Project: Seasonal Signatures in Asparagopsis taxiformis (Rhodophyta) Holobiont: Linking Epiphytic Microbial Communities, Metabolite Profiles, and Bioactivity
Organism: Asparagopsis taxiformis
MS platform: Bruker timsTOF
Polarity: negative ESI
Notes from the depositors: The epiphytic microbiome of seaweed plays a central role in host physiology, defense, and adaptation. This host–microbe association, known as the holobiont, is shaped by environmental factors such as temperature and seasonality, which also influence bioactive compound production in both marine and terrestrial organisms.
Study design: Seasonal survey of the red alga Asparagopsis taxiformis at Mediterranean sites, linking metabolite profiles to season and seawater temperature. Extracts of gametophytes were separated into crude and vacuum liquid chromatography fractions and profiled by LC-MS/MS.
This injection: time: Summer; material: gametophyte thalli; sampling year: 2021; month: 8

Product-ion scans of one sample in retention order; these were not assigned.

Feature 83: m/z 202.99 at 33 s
174.99 ... 798
160.98 ... 159
159.00 ... 202
156.98 ... 1000
132.98 ... 245
116.99 ... 232
114.97 ... 236

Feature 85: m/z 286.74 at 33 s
286.74 ... 1000
126.91 ... 316

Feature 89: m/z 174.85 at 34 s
174.84 ... 540
172.84 ... 1000
132.98 ... 111
130.97 ... 68
130.89 ... 169
128.89 ... 296

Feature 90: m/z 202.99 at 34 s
202.83 ... 297
174.99 ... 728
161.89 ... 246
160.98 ... 333
159.00 ... 420
156.98 ... 1000
142.97 ... 523
114.97 ... 236
112.99 ... 226

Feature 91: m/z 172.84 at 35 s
172.84 ... 1000
128.89 ... 779

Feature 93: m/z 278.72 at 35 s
278.72 ... 679
200.84 ... 1000
174.84 ... 196
173.85 ... 239
172.84 ... 775

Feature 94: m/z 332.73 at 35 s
332.73 ... 208
217.00 ... 60
174.99 ... 145
172.84 ... 85
126.91 ... 1000

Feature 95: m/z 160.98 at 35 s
132.98 ... 1000

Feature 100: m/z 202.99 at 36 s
174.99 ... 1000
160.98 ... 241
156.98 ... 417
142.97 ... 176
132.98 ... 152
131.00 ... 154
115.01 ... 120
114.97 ... 89
112.99 ... 142

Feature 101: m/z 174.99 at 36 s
174.84 ... 1000

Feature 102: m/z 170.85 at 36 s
170.84 ... 1000

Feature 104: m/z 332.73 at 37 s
332.73 ... 151
288.76 ... 80
196.90 ... 66
174.99 ... 121
126.90 ... 1000

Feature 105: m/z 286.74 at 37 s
286.74 ... 1000

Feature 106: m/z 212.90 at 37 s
170.85 ... 1000

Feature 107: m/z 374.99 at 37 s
296.69 ... 357
294.69 ... 1000
292.69 ... 117
258.81 ... 154
217.00 ... 760
126.91 ... 246

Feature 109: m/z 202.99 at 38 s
174.99 ... 1000
160.98 ... 197
160.97 ... 192
159.00 ... 342
156.98 ... 730
132.98 ... 316
112.99 ... 228

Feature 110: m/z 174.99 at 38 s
174.84 ... 1000

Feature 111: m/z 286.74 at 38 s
286.74 ... 1000

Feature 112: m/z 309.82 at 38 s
126.90 ... 1000

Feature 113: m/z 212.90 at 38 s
195.84 ... 56
170.85 ... 1000

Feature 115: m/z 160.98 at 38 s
114.97 ... 1000

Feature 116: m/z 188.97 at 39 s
170.98 ... 103
161.98 ... 128
160.98 ... 163
144.98 ... 138
142.97 ... 282
126.91 ... 1000

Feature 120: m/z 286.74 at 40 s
286.74 ... 1000

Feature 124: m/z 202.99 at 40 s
174.99 ... 1000
160.98 ... 361
159.00 ... 235
156.98 ... 777
112.99 ... 265

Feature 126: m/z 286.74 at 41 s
286.74 ... 1000

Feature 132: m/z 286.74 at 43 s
286.74 ... 1000

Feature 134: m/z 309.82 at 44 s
126.91 ... 1000

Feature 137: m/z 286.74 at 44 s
286.74 ... 1000

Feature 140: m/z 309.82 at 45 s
126.91 ... 1000

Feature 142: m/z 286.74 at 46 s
286.74 ... 1000

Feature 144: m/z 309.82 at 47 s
126.90 ... 1000

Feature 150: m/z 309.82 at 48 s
126.90 ... 1000

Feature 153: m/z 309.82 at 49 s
126.90 ... 1000

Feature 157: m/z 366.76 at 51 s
348.75 ... 96
216.83 ... 174
214.84 ... 102
204.91 ... 266
178.03 ... 115
176.92 ... 122
174.84 ... 138
172.84 ... 1000
170.84 ... 201
158.85 ... 112

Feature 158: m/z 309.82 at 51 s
126.90 ... 1000

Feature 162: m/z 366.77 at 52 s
292.82 ... 113
252.74 ... 146
204.91 ... 328
172.84 ... 1000
170.84 ... 457

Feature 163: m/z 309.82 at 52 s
126.91 ... 1000

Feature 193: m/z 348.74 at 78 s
269.82 ... 439
267.82 ... 1000
241.82 ... 201
241.81 ... 116
239.82 ... 834
188.90 ... 310
144.91 ... 332

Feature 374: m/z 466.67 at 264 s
180.83 ... 641
126.90 ... 1000

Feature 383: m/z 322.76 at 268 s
126.91 ... 1000
